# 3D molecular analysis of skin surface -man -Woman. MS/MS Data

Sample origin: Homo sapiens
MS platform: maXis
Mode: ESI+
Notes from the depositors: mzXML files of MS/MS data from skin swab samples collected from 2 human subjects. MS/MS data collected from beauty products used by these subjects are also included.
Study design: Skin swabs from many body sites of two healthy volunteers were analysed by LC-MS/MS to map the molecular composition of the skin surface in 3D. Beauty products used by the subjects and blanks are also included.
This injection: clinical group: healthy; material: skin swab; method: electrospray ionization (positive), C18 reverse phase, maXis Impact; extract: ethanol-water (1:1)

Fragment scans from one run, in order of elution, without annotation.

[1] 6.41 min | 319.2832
Product m/z	151.101	317.209	188.905	160.134	303.227	316.662	133.088	216.252	188.123	265.159
norm. int.	100	92	48	42	42	42	37	37	36	25

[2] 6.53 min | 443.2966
Product m/z	443.297	441.265	208.839	329.190	441.763	176.916	249.146	189.127	363.303	440.257
norm. int.	100	12	7	6	6	6	6	6	5	5

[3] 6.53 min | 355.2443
Product m/z	355.242	353.351	309.345	309.323	254.147	239.171	309.206	189.096	337.218	310.333
norm. int.	100	47	12	10	8	8	8	7	7	7

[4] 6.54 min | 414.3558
Product m/z	414.357	297.274	246.183	335.219	245.001	344.682	412.091	239.131	298.281	371.015
norm. int.	100	12	6	6	6	6	6	6	5	5

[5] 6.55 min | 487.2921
Product m/z	407.336	408.336	485.287	133.086	310.292	91.061	213.225	349.271	363.311	485.784
norm. int.	100	43	37	20	16	16	16	15	15	15

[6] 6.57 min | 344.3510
Product m/z	344.353	326.339	327.340	122.112	152.161	223.128	279.226	267.230	199.032	327.201
norm. int.	100	72	34	24	19	19	18	17	16	16

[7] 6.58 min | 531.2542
Product m/z	531.261	451.360	164.116	452.363	177.111	283.178	529.339	241.209	417.270	450.152
norm. int.	100	77	46	40	39	31	29	24	22	22

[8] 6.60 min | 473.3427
Product m/z	473.339	471.293	254.064	217.145	267.797	437.266	200.114	177.119	188.132	366.151
norm. int.	100	48	42	40	39	37	36	35	35	35

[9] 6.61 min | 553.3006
Product m/z	551.357	473.343	479.246	465.249	466.244	474.351	151.043	503.269	201.090	512.220
norm. int.	100	66	13	13	12	11	9	9	9	9

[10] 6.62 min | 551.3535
Product m/z	551.356	473.344	465.241	474.360	355.277	518.341	248.101	549.345	394.103	459.839
norm. int.	100	18	12	11	7	7	7	6	6	6

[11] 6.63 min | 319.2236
Product m/z	319.220	200.083	274.172	194.107	307.211	317.215	206.184	138.138	180.200	317.080
norm. int.	100	29	25	24	24	21	20	19	18	18

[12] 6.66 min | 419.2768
Product m/z	419.278	416.371	127.045	333.178	417.323	228.201	161.873	411.255	414.849	374.296
norm. int.	100	9	6	6	6	5	5	5	5	5

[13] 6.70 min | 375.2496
Product m/z	375.249	333.232	140.037	149.064	256.153	336.214	127.034	156.891	147.066	345.883
norm. int.	100	20	18	17	17	17	16	16	15	14

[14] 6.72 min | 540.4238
Product m/z	540.425	538.650	538.396	538.682	507.502	489.370	205.003	284.268	347.250	400.283
norm. int.	100	48	36	33	32	32	30	28	28	28

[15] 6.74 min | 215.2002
Product m/z	215.200	95.087	213.141	123.117	195.171	181.048	92.874	102.011	157.083	114.098
norm. int.	100	36	34	34	32	31	30	30	29	28

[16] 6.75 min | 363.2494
Product m/z	363.251	103.050	361.358	215.878	188.047	265.150	124.028	215.074	321.141	283.121
norm. int.	100	21	18	17	16	15	14	14	14	14

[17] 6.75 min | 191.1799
Product m/z	191.177	81.714	107.083	144.739	150.347
norm. int.	100	26	22	6	4

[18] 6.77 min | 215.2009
Product m/z	215.198	213.145	161.066	209.078	197.116	163.141	128.986	171.036	161.094
norm. int.	100	47	44	40	39	36	29	28	6

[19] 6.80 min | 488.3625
Product m/z	488.365	335.262	210.118	395.206	486.543	486.314	155.099	278.881	426.870	485.344
norm. int.	100	49	42	40	40	39	38	38	38	38

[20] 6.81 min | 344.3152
Product m/z	344.310	106.088	145.111	342.278	342.325	126.993	300.996	245.224	239.235	225.187
norm. int.	100	88	44	41	40	38	38	37	36	35

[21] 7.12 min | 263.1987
Product m/z	261.133	263.199	205.194	261.101	247.199	131.001	157.892	165.099
norm. int.	100	44	29	25	23	21	18	14

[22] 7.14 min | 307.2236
Product m/z	305.151	305.317	163.144	305.142	267.751	175.052	173.077	249.140	241.191	191.072
norm. int.	100	81	67	67	65	60	56	56	55	54

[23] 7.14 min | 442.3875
Product m/z	442.388	383.318	263.244	255.237	273.079	430.059	206.963	102.095	135.133	216.176
norm. int.	100	19	14	12	12	12	12	11	11	10

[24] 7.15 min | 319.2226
Product m/z	319.226	317.208	317.119	317.170	257.199	267.162	297.172	217.865	283.711	244.242
norm. int.	100	35	27	27	26	24	24	23	23	22

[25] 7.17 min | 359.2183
Product m/z	359.217	350.217	340.354	253.247	105.068	91.002	345.384	357.295	267.270	91.054
norm. int.	100	12	11	10	10	10	10	9	9	8

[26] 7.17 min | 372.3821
Product m/z	372.387	354.372	370.302	355.374	310.250	195.137	152.107	115.035	160.948	354.161
norm. int.	100	33	16	14	12	12	10	9	9	9

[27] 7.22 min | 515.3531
Product m/z	515.353	513.345	201.115	411.211	512.351	362.296	133.100	175.102	304.094	345.939
norm. int.	100	23	10	10	9	9	9	9	9	8

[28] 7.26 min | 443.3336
Product m/z	443.331	429.102	315.074	311.295	164.012	402.324	161.099	381.290	305.177	353.670
norm. int.	100	13	10	9	9	9	8	8	7	7

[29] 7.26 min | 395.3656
Product m/z	395.366	378.327	377.323	393.299	356.261	289.123	207.146	349.755	147.114	334.257
norm. int.	100	43	38	35	29	28	27	25	23	23

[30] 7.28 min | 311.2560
Product m/z	311.255	309.231	96.900	222.115	294.150	289.171	117.067	173.130	193.894	118.077
norm. int.	100	12	11	10	10	10	10	9	9	9

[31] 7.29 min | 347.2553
Product m/z	347.255	302.164	215.054	320.716	345.129	281.229	345.258	223.163	345.073	102.009
norm. int.	100	18	16	15	14	13	11	8	5	2

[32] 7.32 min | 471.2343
Product m/z	471.234	102.003	444.734	385.237	195.107	396.834	199.155	142.941	440.338	469.372
norm. int.	100	8	8	7	7	7	7	6	6	6

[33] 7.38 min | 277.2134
Product m/z	277.214	143.113	267.159	118.844	151.107	257.256	229.149	237.128	157.103	243.170
norm. int.	100	61	55	52	52	52	48	41	40	39

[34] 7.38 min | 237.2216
Product m/z	237.218	219.213	235.049	121.102	220.171	149.138	133.084	177.167	163.103	159.922
norm. int.	100	60	27	25	23	20	20	14	11	7

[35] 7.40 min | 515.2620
Product m/z	515.261	513.316	329.732	456.002	142.941	512.345	255.240	472.844	325.097	244.861
norm. int.	100	7	7	7	7	6	6	6	5	5

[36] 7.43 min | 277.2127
Product m/z	277.217	217.031	262.111	106.064	219.221	247.778	254.893	217.093
norm. int.	100	42	38	37	36	32	19	13

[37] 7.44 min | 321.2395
Product m/z	321.239	277.218	133.102	223.113	98.970	201.940	165.110	208.187	223.163	247.938
norm. int.	100	8	7	6	6	6	6	4	4	4

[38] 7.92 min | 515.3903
Product m/z	515.389	258.253	512.774	83.056	239.237	247.143	406.242	417.205	423.464	479.092
norm. int.	100	9	7	7	6	6	6	6	6	6

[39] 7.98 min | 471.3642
Product m/z	471.360	468.962	469.394	468.299	167.113	146.093	321.252	469.327	243.158	417.047
norm. int.	100	26	25	22	21	20	17	17	16	15

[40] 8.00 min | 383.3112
Product m/z	383.312	381.294	165.000	343.172	248.967	342.183	379.834	217.198	264.239	366.379
norm. int.	100	22	10	10	10	9	9	9	9	9

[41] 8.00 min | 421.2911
Product m/z	421.292	419.274	325.287	359.170	135.117	339.290	342.214	275.151	378.195	189.039
norm. int.	100	18	13	12	12	11	11	10	9	9

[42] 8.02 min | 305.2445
Product m/z	173.811	129.124	279.050	263.725	217.119	269.182	289.242	221.111	305.243	242.857
norm. int.	100	93	88	82	78	77	62	55	53	25

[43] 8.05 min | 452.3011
Product m/z	452.303	294.167	345.221	155.017	188.162	270.160	449.430	433.325	393.179	449.776
norm. int.	100	25	23	23	22	21	20	20	19	19

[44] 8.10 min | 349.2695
Product m/z	349.268	330.147	273.200	275.092	295.828	292.024	310.232	220.972	223.107	190.852
norm. int.	100	7	7	6	5	5	5	4	4	4

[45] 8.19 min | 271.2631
Product m/z	271.261	118.868	103.077	107.900	251.237	177.154	187.172	229.212	190.001	112.898
norm. int.	100	20	19	18	18	17	15	15	14	13

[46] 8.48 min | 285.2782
Product m/z	285.274	117.090	283.143	199.166	153.179	231.883	111.080	107.087	181.157	265.246
norm. int.	100	17	17	17	17	17	16	15	15	14

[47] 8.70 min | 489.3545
Product m/z	489.354	233.113	487.734	132.981	129.989	234.115	261.117	487.088	409.300	237.113
norm. int.	100	37	12	10	10	10	10	9	9	8

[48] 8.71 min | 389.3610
Product m/z	149.024	279.155	167.035	280.155	313.296	148.860	313.370	153.166	225.040	141.168
norm. int.	100	23	20	11	10	9	9	8	8	8

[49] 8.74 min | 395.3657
Product m/z	395.364	159.117	393.300	147.120	283.242	393.213	173.134	171.119	117.069	145.100
norm. int.	100	23	21	20	15	14	13	12	12	11

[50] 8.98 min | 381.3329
Product m/z	381.334	135.006	234.257	173.138	378.327	233.928	236.862	279.171	270.975	249.206
norm. int.	100	10	4	4	4	4	4	3	3	3

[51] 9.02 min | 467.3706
Product m/z	467.367	465.325	328.205	461.450	226.880	292.735	343.110	426.821	465.829	266.145
norm. int.	100	40	13	12	11	11	11	10	10	10

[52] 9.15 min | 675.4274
Product m/z	675.436	673.517	673.462	672.737	672.438	296.164	672.493	537.150	672.787	315.005
norm. int.	100	98	37	36	28	23	23	23	22	21

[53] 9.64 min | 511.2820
Product m/z	142.940	511.281	508.581	315.007	92.128	509.351	508.287	509.261	144.934	166.897
norm. int.	100	46	12	9	8	8	7	7	7	7

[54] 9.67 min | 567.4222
Product m/z	567.422	247.083	135.114	393.339	562.813	165.924	363.927	158.914	535.370	546.935
norm. int.	100	7	6	6	6	5	5	5	5	5

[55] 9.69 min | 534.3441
Product m/z	534.341	531.380	532.427	531.345	531.817	531.878	532.353	532.321	532.387	175.094
norm. int.	100	67	38	37	36	35	35	29	29	29

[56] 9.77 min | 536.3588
Product m/z	536.361	270.241	534.348	330.907	534.441	518.274	243.220	250.279	514.904	272.258
norm. int.	100	60	45	38	38	34	28	28	27	25

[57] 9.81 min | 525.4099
Product m/z	525.411	522.598	523.603	250.959	298.356	307.874	353.056	255.930	270.310	142.939
norm. int.	100	29	22	8	8	7	7	7	7	7

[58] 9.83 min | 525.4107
Product m/z	525.413	522.596	523.596	262.953	224.113	521.832	508.260	296.339	382.671	522.396
norm. int.	100	39	29	8	8	8	8	7	7	7

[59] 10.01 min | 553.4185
Product m/z	553.425	551.346	354.168	550.629	511.274	534.321	445.208	528.953	551.903	337.171
norm. int.	100	42	29	28	27	27	26	25	23	23

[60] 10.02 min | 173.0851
Product m/z	135.466	121.451	107.964	127.550	155.679
norm. int.	100	73	64	59	58

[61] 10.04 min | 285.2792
Product m/z	115.125	283.226	240.236	231.218	249.162	243.124	165.061	227.180	283.085	283.122
norm. int.	100	78	76	75	75	71	67	67	58	42
